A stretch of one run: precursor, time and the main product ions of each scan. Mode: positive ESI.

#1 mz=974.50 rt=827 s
[120.079;49 204.085;50 288.151;38 366.137;68 416.215;63 657.233;72 951.970;38 961.534;51 965.845;38 966.624;40 967.514;60 967.619;36 967.730;46 969.064;41 969.302;37 969.553;39 970.419;82 970.599;62 970.705;40 970.774;47 971.167;58 971.406;46 971.496;47 971.620;46 971.950;44 972.047;100 972.179;39]

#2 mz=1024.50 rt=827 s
[204.088;20 366.139;39 657.236;35 983.069;18 1001.587;18 1002.278;18 1003.843;47 1004.252;20 1004.703;20 1004.839;18 1005.143;43 1005.258;37 1005.449;40 1006.147;27 1006.287;19 1006.553;34 1006.773;100 1007.513;23 1008.011;18 1008.112;18 1008.183;19 1008.260;18 1008.445;18 1008.823;18 1009.238;18 1009.434;19 1009.539;20 1009.661;20 1009.979;22 1010.580;18 1010.969;23 1011.771;29 1012.986;17 1013.618;20 1013.817;19 1016.813;23]

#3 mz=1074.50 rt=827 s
[204.086;51 288.153;68 366.141;100 416.219;70 657.230;86 1051.574;57 1059.431;48 1059.690;45 1061.540;47 1067.580;48 1069.630;51]

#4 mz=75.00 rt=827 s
[53.002;9 53.041;4 54.007;6 58.032;8 59.050;100 60.052;9 61.034;14 65.040;8 69.048;13 72.080;8]

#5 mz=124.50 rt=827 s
[55.052;13 56.053;5 57.063;7 58.066;31 59.049;42 59.071;23 60.044;11 65.039;27 67.055;7 69.071;6 70.068;8 72.083;13 73.065;23 77.038;9 81.070;7 83.053;6 83.085;11 84.045;5 84.960;11 91.054;9 93.036;7 93.055;9 95.051;6 100.076;9 105.069;6 107.072;12 108.083;7 109.011;12 109.076;12 110.103;5 114.093;7 118.087;100 119.094;16 121.028;24 122.057;5 122.098;11]

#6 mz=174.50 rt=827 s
[59.048;36 77.037;40 81.067;41 84.959;34 88.020;36 91.052;52 93.066;38 105.069;58 109.066;26 112.896;47 115.042;24 117.064;47 121.095;37 123.116;29 128.058;74 129.068;31 130.067;43 131.079;28 133.062;26 133.102;37 135.044;69 135.111;84 141.962;23 142.078;23 149.022;100 149.124;44 156.089;49 157.090;35 158.094;40 158.153;75 159.107;24 162.111;87 163.035;41 163.121;59 170.100;56 171.147;42]

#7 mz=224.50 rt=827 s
[55.053;35 67.054;44 69.070;25 79.054;15 81.070;42 83.085;34 91.053;19 93.068;18 95.085;92 97.102;14 109.102;50 119.085;23 121.100;13 123.117;13 133.099;25 135.079;13 135.115;16 137.094;18 145.101;13 147.117;18 149.023;39 149.132;13 151.149;18 159.063;13 163.112;13 175.148;100 176.152;19 181.087;13 192.150;13 193.158;81 194.162;14 205.161;49 211.169;58 219.172;13 220.180;15 221.159;13]

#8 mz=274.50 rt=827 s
[57.071;3 81.070;2 121.027;3 135.081;4 145.100;2 149.024;100 150.026;12 173.053;6 181.088;3 191.145;3 195.104;7 201.047;37 202.051;5 205.087;4 209.156;3 226.166;3 237.149;21 238.110;2 238.152;4 239.150;2 243.137;2 250.183;2 252.222;2 254.190;2 256.299;3 259.204;3 261.141;2 266.149;12 267.154;2 270.282;4]

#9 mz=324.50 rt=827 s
[85.029;31 91.055;18 107.083;15 121.100;14 133.094;19 134.059;75 135.064;17 162.054;100 169.124;15 177.108;17 184.107;27 189.096;15 199.080;19 200.105;20 224.112;19 227.119;32 240.230;83 241.235;18 255.107;26 260.134;15 269.121;36 271.181;30 277.209;16 281.229;14 283.182;18 288.122;23 293.198;18 295.118;25 301.153;41 302.149;17 313.135;17 315.222;17 317.043;14 317.221;15 318.278;24 320.296;48]

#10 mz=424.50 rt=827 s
[105.069;45 112.894;16 121.064;40 131.080;17 149.131;15 171.133;15 185.119;40 199.153;19 223.128;16 267.117;22 295.107;19 297.242;15 337.256;16 353.257;19 355.271;17 385.179;24 387.179;86 395.167;15 404.306;18 405.179;17 405.222;15 407.190;23 409.162;74 409.275;18 410.172;45 411.163;18 411.321;15 412.287;100 413.282;35 414.299;54 415.183;17 415.263;17 415.313;20 416.330;39 417.164;17]

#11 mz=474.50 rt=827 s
[162.113;18 221.085;19 223.132;16 228.196;16 337.250;17 341.021;57 342.023;24 343.013;16 369.122;16 383.297;30 412.290;18 427.284;88 428.293;29 429.092;34 430.095;20 445.120;40 445.295;46 446.116;19 446.302;19 449.142;24 453.218;20 454.309;33 455.215;19 457.209;19 461.236;24 461.329;23 462.220;19 462.333;22 463.303;20 464.224;37 464.278;45 465.181;16 465.286;20 466.287;17 470.284;100 471.291;20]

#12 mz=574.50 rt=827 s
[184.073;49 267.163;36 285.128;35 313.151;26 357.277;26 359.125;25 452.145;35 464.183;32 464.281;100 465.295;33 466.287;31 470.264;33 499.315;34 504.312;38 517.338;31 550.322;26 551.270;27 552.231;31 553.252;26 553.309;27 554.286;42 555.220;27 555.307;42 557.262;42 559.282;37 560.312;26 563.269;30 564.359;32 565.230;26 567.266;33 568.232;32 569.239;58 569.340;39 570.209;36]

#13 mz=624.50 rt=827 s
[205.096;7 255.112;10 285.124;7 286.129;9 287.135;5 299.138;100 300.140;28 301.123;20 302.116;5 315.131;6 317.112;5 326.125;4 327.131;11 333.144;7 355.069;12 383.164;4 383.328;18 384.333;5 399.156;5 401.339;6 411.154;8 427.150;30 428.154;10 428.315;6 429.165;33 430.169;13 515.233;10 597.257;5 601.292;5 610.180;16 611.178;7 612.188;8 613.296;13 615.180;6 615.235;8 617.250;5]

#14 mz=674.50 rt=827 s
[337.099;3 357.104;3 373.080;13 421.111;6 422.113;2 429.090;3 443.172;2 445.194;2 450.145;2 451.150;6 465.103;5 466.115;11 467.122;18 468.125;6 469.133;3 633.263;3 651.354;22 652.355;9 653.347;7 655.239;14 656.245;5 657.237;4 658.257;5 659.275;3 660.318;5 665.337;3 671.213;100 672.216;54]

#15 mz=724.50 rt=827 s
[120.079;13 499.111;34 671.219;15 683.206;13 693.196;15 701.211;27 701.371;37 702.357;14 703.202;100 703.333;21 704.210;45 704.335;16 705.208;26 706.236;11 706.368;15 707.348;25 708.320;21 708.408;11 709.171;29 709.368;19 710.370;18 711.363;15 712.355;25 713.221;18 713.365;22 714.195;11 714.378;12 715.189;11 715.326;12 716.192;15 717.212;13 717.380;11 718.201;24 719.245;23 721.276;17 722.368;12]

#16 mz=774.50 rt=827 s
[120.081;56 129.102;33 159.092;47 627.338;46 674.868;67 697.338;38 699.384;43 715.396;38 732.162;33 748.107;35 750.400;35 754.601;52 758.246;71 759.229;45 761.390;43 762.886;57 763.402;55 764.287;58 764.740;37 765.363;68 766.362;52 769.379;37 770.436;60 771.360;36 772.443;100]

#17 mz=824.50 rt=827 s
[70.065;44 86.097;64 120.081;100 129.101;97 159.092;89 240.133;45 633.264;69 674.870;49 697.410;41 719.384;45 763.399;78 772.917;42 787.423;59 792.422;55 803.321;66 804.359;52 805.436;60 805.704;69 806.110;47 810.093;56 811.396;42 812.989;47 816.442;55 817.415;57 820.977;58]

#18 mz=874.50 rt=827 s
[70.066;48 86.097;65 120.080;100 129.102;82 159.091;97 633.251;61 853.193;99 853.980;66 854.423;57 854.931;58 855.472;62 855.700;52 856.440;55 857.039;47 857.477;54 858.985;47 859.110;69 859.465;51 862.484;60 863.063;46 863.429;52 864.490;54 865.977;57 871.926;50]

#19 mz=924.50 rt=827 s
[120.079;63 129.101;55 366.140;61 633.258;79 684.361;46 882.069;57 905.400;52 906.977;47 907.481;64 907.831;47 907.952;91 908.112;58 909.256;100 909.359;77 909.464;54 909.569;48 910.610;84 910.735;76 911.590;60 911.930;73 912.991;50 914.444;92 915.687;50 915.971;52 917.310;49 919.461;53 920.224;48 921.492;57 924.512;52]

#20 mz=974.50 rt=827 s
[120.079;17 204.087;20 366.140;29 416.209;25 657.227;27 957.500;15 962.514;15 963.404;17 966.185;15 967.387;16 967.505;16 967.625;17 967.857;16 968.901;16 969.151;17 969.259;16 969.579;16 970.052;33 970.390;22 970.488;18 970.596;43 970.838;27 971.049;17 971.303;16 971.426;21 971.600;29 971.738;17 971.864;18 972.018;100 972.278;26 972.497;16 972.735;14]

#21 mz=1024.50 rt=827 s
[204.087;42 366.141;60 633.262;35 657.237;65 1003.508;49 1003.764;31 1003.873;44 1004.808;35 1005.181;42 1005.296;73 1005.401;32 1005.956;42 1006.182;42 1006.384;38 1006.506;47 1006.684;100 1006.803;42 1006.887;56 1007.331;34 1008.051;44 1008.188;42 1008.303;47 1008.445;45 1009.459;37 1009.787;58 1009.940;34 1010.578;38 1010.994;42 1011.160;39 1011.386;41 1012.462;55 1013.934;33 1016.674;36 1022.761;32]

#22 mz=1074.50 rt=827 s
[204.087;64 288.155;57 366.142;100 416.216;66 633.256;62 657.232;74 1052.057;54 1055.458;46 1058.409;48 1061.882;48 1063.566;44 1067.203;50]

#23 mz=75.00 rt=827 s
[51.022;3 53.004;13 53.040;6 55.049;7 56.051;3 57.059;3 58.064;2 59.049;100 60.053;8 60.080;4 61.034;16 63.995;4 65.039;9 69.044;12 70.064;3 72.080;20 73.063;4]

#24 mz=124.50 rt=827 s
[51.022;12 53.039;4 55.055;7 58.065;67 59.049;42 59.072;21 60.046;14 61.064;4 65.038;21 67.055;20 70.064;14 72.042;4 72.081;15 73.063;22 73.085;4 77.041;15 79.053;12 80.051;6 81.067;9 84.081;4 91.054;23 93.065;17 97.066;6 100.072;3 103.054;9 104.044;3 106.067;3 108.074;5 109.012;10 109.067;14 114.090;11 115.054;9 118.086;100 119.083;18 121.032;27 122.094;9]

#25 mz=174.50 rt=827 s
[57.071;33 59.048;44 65.037;25 69.068;27 72.043;24 77.037;33 81.068;38 84.957;37 91.051;41 105.066;61 107.045;41 117.067;54 118.056;29 121.099;36 123.115;36 128.066;41 130.075;29 131.083;29 135.044;55 135.115;44 136.058;38 141.956;30 142.078;43 144.066;30 145.098;37 149.022;79 150.032;75 158.154;100 159.072;34 162.111;37 163.040;60 163.123;32 169.087;23 170.095;33 171.147;38 172.112;71]

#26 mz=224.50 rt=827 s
[55.052;24 67.054;33 69.068;12 79.054;11 81.068;34 83.084;17 93.068;15 95.084;65 97.100;22 109.100;34 119.083;22 123.079;11 123.114;14 129.076;15 133.099;40 135.079;14 137.096;14 147.116;21 149.022;42 159.064;15 161.092;12 163.111;12 165.052;18 173.079;13 175.147;100 176.149;22 181.085;20 193.159;78 195.103;13 205.157;48 206.163;13 211.169;49 217.102;16 219.173;19 220.182;20 221.153;14]

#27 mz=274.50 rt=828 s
[57.070;4 107.087;3 121.029;4 121.102;3 133.098;3 135.080;6 149.024;100 150.025;12 153.095;2 173.054;3 181.083;4 195.101;5 195.133;2 201.046;31 202.050;6 203.108;2 205.086;5 209.155;3 219.139;3 223.129;2 237.149;22 238.109;3 238.153;3 239.154;3 250.179;3 266.153;7 267.146;3 270.284;2]

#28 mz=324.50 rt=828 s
[85.027;54 112.896;20 134.059;40 162.054;100 177.097;18 225.101;16 227.114;38 240.233;72 252.095;18 255.111;29 256.106;21 269.127;28 271.184;33 276.210;21 277.215;37 278.218;29 279.109;30 281.168;16 283.115;23 283.167;16 291.202;24 295.230;23 297.119;28 298.151;17 299.190;17 301.159;43 302.167;28 311.125;20 313.171;18 315.135;36 316.252;26 317.115;21 318.279;19 320.297;31 321.150;22 321.291;16]

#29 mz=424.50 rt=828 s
[105.067;38 112.894;17 114.893;15 121.064;29 149.024;18 163.108;18 185.122;17 221.086;15 267.123;27 319.242;18 321.255;15 337.257;29 339.261;20 385.150;23 387.183;100 399.252;14 401.353;18 402.150;24 409.169;88 409.264;26 412.172;16 412.288;100 413.292;32 414.303;67 415.167;15 415.312;34 416.202;30 416.348;28 418.163;15]

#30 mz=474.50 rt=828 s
[147.066;16 162.112;14 221.085;20 223.131;15 327.185;16 341.020;55 342.017;22 346.196;14 373.173;15 383.291;28 427.285;100 428.293;24 429.090;42 439.296;14 445.124;41 445.297;71 446.124;16 446.293;15 447.124;15 450.329;21 451.324;18 453.225;20 454.315;24 455.217;14 455.309;14 458.193;17 461.315;19 464.215;28 464.280;58 465.293;30 466.299;19 467.242;15 467.326;17 469.275;23 470.285;65 471.273;23]

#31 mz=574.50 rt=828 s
[184.073;79 285.126;30 313.156;64 464.210;53 464.277;100 465.281;43 470.269;63 471.275;35 522.312;34 543.302;44 551.285;33 552.343;62 553.215;47 553.317;37 554.321;48 555.247;64 555.319;41 557.252;67 557.322;45 558.306;33 559.240;33 559.302;52 560.293;44 561.315;32 563.314;67 564.200;43 565.227;65 565.323;32 567.235;43 567.322;33 569.319;69 570.264;43 571.279;81]

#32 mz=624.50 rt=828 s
[190.086;5 205.097;9 255.111;10 273.120;5 283.108;5 285.120;7 286.128;10 287.136;6 299.137;100 300.141;36 301.120;24 302.120;5 315.132;7 317.111;7 326.124;6 327.131;15 333.141;7 355.069;8 369.143;6 383.158;6 383.331;12 399.158;8 411.154;11 427.150;38 428.153;14 429.165;45 430.170;12 455.209;5 515.228;11 516.231;5 610.179;14 611.187;9 612.186;7 613.298;7 614.302;5 615.242;11]

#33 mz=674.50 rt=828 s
[337.099;2 357.103;4 373.080;12 405.149;2 421.117;9 422.123;3 449.129;3 450.139;3 451.147;7 452.158;2 465.108;6 466.116;13 467.123;25 468.122;8 469.127;3 529.200;2 633.251;2 634.253;2 651.348;11 652.354;6 653.255;2 653.332;5 654.328;3 655.237;15 656.240;7 656.370;2 657.249;3 659.268;2 660.316;3 661.314;2 664.365;2 665.242;3 665.328;3 669.227;2 671.213;100 672.215;68]

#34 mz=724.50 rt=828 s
[120.081;19 481.137;14 499.117;48 505.082;17 633.238;11 673.361;13 692.159;12 693.173;20 701.289;11 702.183;12 703.201;100 703.332;20 704.201;46 704.379;18 705.207;28 705.345;15 705.465;14 706.226;15 706.365;14 707.385;14 708.377;23 709.173;42 709.331;17 710.188;20 710.285;12 710.361;12 711.392;12 712.388;13 714.211;16 715.270;18 716.265;12 717.218;15 718.218;15 719.350;33 721.343;29 722.391;19]

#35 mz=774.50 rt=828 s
[86.096;49 120.080;67 129.102;58 159.091;76 543.039;42 633.262;57 710.352;53 719.406;57 752.259;49 752.608;47 756.383;70 757.602;46 758.233;55 759.220;59 760.221;59 761.076;66 762.043;46 762.902;51 763.077;44 763.315;53 763.411;55 764.464;44 765.372;83 766.383;59 767.489;44 771.435;42 772.440;100]

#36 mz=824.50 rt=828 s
[86.095;76 120.078;100 129.101;76 159.089;79 217.081;47 633.249;72 762.901;49 763.403;43 772.911;52 785.407;42 792.437;63 798.427;48 802.431;64 803.290;74 804.296;79 804.432;71 805.077;48 805.316;56 805.410;67 806.547;44 807.365;44 808.449;43 809.411;77 810.405;45 811.293;57 814.422;60 817.430;53 821.192;50]

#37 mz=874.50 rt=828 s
[86.095;52 120.080;83 129.099;70 159.090;86 633.248;94 762.895;62 852.220;48 852.525;52 853.020;57 853.172;73 853.392;90 854.308;73 854.442;83 855.020;48 855.160;62 855.424;100 855.542;48 855.685;56 856.138;53 856.390;51 856.892;59 858.121;63 859.449;49 861.370;53 866.434;57 868.305;55]

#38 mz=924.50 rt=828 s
[120.080;65 129.101;41 159.094;42 366.141;49 633.255;100 634.259;79 905.018;62 906.635;43 907.851;53 907.997;66 908.111;54 909.221;61 909.396;61 909.483;91 910.385;45 910.886;68 911.554;46 912.217;45 913.365;50 913.521;45 914.740;47 914.962;53 915.634;44 917.487;87 917.893;42 918.108;44 918.458;55 920.476;70 922.735;44]

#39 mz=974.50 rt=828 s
[120.080;30 204.086;26 288.159;33 366.138;45 416.213;45 633.262;38 657.233;54 959.502;29 961.622;29 967.068;25 967.401;32 967.633;28 969.005;29 969.232;30 969.347;27 969.983;27 970.401;25 970.516;69 970.682;67 971.523;25 971.830;28 971.991;100 972.135;56 972.375;31 974.491;25]

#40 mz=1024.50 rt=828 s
[204.089;59 366.143;75 633.254;99 657.238;68 996.560;34 1002.290;32 1003.779;48 1005.128;42 1005.231;51 1005.327;48 1005.471;36 1005.586;44 1005.897;38 1006.474;46 1006.679;100 1006.820;41 1007.670;38 1008.081;56 1008.206;83 1008.411;38 1008.632;42 1008.856;40 1009.676;42 1009.783;36 1010.301;42 1010.865;83 1011.938;42 1014.131;39 1015.385;36 1016.050;35]

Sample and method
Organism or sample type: Homo sapiens
Acquired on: TripleTOF 5600+
Method: SWATH positive mode
Clinical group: NASH with hepatocellular carcinoma
Material: serum
Dataset: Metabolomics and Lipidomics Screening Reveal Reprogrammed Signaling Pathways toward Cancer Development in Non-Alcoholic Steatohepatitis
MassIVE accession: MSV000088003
